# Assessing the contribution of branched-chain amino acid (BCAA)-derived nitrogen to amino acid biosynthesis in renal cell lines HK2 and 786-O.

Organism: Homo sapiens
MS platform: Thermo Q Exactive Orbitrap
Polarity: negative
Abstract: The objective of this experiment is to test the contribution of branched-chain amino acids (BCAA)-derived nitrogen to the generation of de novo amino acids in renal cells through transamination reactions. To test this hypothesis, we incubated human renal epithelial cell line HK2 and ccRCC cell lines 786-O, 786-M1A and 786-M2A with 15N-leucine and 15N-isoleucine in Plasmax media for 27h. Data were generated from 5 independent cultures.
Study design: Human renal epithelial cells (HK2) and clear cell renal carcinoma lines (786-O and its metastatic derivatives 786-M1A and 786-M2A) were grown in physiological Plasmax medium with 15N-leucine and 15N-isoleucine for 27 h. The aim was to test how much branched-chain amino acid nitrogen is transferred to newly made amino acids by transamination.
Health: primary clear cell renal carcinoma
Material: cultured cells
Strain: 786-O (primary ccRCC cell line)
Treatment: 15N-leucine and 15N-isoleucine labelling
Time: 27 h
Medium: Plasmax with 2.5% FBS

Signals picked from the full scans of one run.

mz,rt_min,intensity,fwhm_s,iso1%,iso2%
357.133,10.60,2.0e5,9,-,-
184.001,10.60,1.7e5,6,-,-
491.075,10.60,1.5e5,7,-,-
250.092,10.60,6.8e4,9,-,-
202.003,10.62,7.1e5,16,-,-
337.062,10.62,6.6e5,15,-,-
297.046,10.62,2.4e5,352,-,-
204.050,10.62,2.2e5,13,-,-
215.960,10.62,1.8e5,15,-,-
353.027,10.62,1.5e5,7,-,-
186.025,10.62,1.4e5,9,-,-
94.982,10.62,7.9e4,11,-,-
261.028,10.62,7.4e4,6,-,-
144.066,10.62,6.5e4,23,-,-
205.047,10.62,5.9e4,10,-,-
146.065,10.65,6.7e5,10,-,-
231.061,10.65,5.8e5,13,-,-
146.035,10.65,5.7e5,13,-,-
125.900,10.65,5.4e5,28,-,-
146.057,10.65,4.2e5,12,-,-
146.058,10.65,3.3e5,11,-,-
234.978,10.65,2.8e5,11,-,-
147.025,10.65,2.4e5,10,-,-
321.087,10.65,2.4e5,20,-,-
332.042,10.65,2.0e5,7,-,-
147.062,10.65,2.0e5,17,-,-
147.034,10.65,2.0e5,17,-,-
149.096,10.65,1.8e5,11,-,-
379.977,10.65,1.8e5,13,-,-
519.074,10.65,1.3e5,11,-,-
484.114,10.65,1.2e5,9,-,-
129.034,10.65,1.0e5,11,-,-
146.038,10.67,8.2e5,19,-,-
129.019,10.67,4.3e5,17,-,-
338.058,10.67,3.9e5,10,-,-
146.032,10.67,3.2e5,15,-,-
207.102,10.67,1.7e5,416,-,-
232.058,10.67,1.4e5,10,-,-
243.061,10.67,1.3e5,11,-,-
256.235,10.67,1.0e5,6,-,-
219.170,10.69,1.9e5,15,-,-
359.044,10.69,1.7e5,14,-,-
317.081,10.69,1.6e5,11,-,-
171.847,10.69,1.4e5,59,-,-
92.021,10.69,1.1e5,81,-,-
315.067,10.69,5.1e4,9,-,-
107.934,10.71,3.4e5,103,-,-
267.071,10.71,3.2e5,11,-,-
521.131,10.71,2.9e5,10,-,-
146.068,10.71,2.6e5,14,-,-
146.096,10.71,1.5e5,11,-,-
262.069,10.71,9.1e4,8,-,-
191.019,10.73,7.1e5,23,-,-
245.970,10.73,6.1e5,19,-,-
121.040,10.73,4.3e5,50,-,-
261.072,10.73,3.7e5,10,-,-
183.970,10.73,3.1e5,18,-,-
361.101,10.73,2.1e5,8,-,-
201.980,10.73,2.1e5,13,-,-
246.967,10.73,2.0e5,9,-,-
684.082,10.73,1.7e5,14,47,-
384.079,10.73,1.4e5,6,-,-
543.113,10.73,1.4e5,9,-,-
281.248,10.73,1.1e5,13,-,-
506.096,10.73,1.0e5,10,-,-
507.094,10.73,9.7e4,15,-,-
167.057,10.73,9.6e4,44,-,-
383.083,10.75,4.0e5,11,-,-
225.099,10.75,1.8e5,11,-,-
143.071,10.75,1.4e5,43,-,-
302.098,10.75,1.3e5,9,-,-
429.103,10.75,1.1e5,6,-,-
318.021,10.75,1.1e5,8,-,-
562.034,10.75,1.0e5,6,-,-
574.099,10.75,9.6e4,10,-,-
216.830,10.75,9.6e4,59,-,-
169.065,10.75,9.4e4,269,-,-
223.133,10.75,9.3e4,19,-,-
244.118,10.75,9.1e4,9,-,-
111.008,10.75,7.9e4,9,-,-
213.185,10.75,7.7e4,19,-,-
371.065,10.75,7.5e4,6,-,-
240.044,10.75,7.2e4,9,-,-
465.990,10.75,6.4e4,11,-,-
236.030,10.77,3.9e5,13,-,-
388.013,10.77,3.8e5,9,-,-
321.007,10.77,2.9e5,14,34,-
471.104,10.77,2.4e5,11,-,-
398.985,10.77,1.5e5,15,39,-
405.065,10.77,1.4e5,8,-,-
213.078,10.77,1.2e5,90,-,-
451.085,10.77,7.7e4,6,-,-
78.958,10.77,6.9e4,11,-,-
189.040,10.77,6.4e4,14,-,-
528.078,10.77,6.3e4,8,-,-
329.123,10.77,6.2e4,14,-,-
320.010,10.79,8.6e5,15,-,-
116.071,10.79,8.8e4,39,-,-
223.027,10.79,8.8e4,72,-,-
245.102,10.79,7.9e4,9,-,-
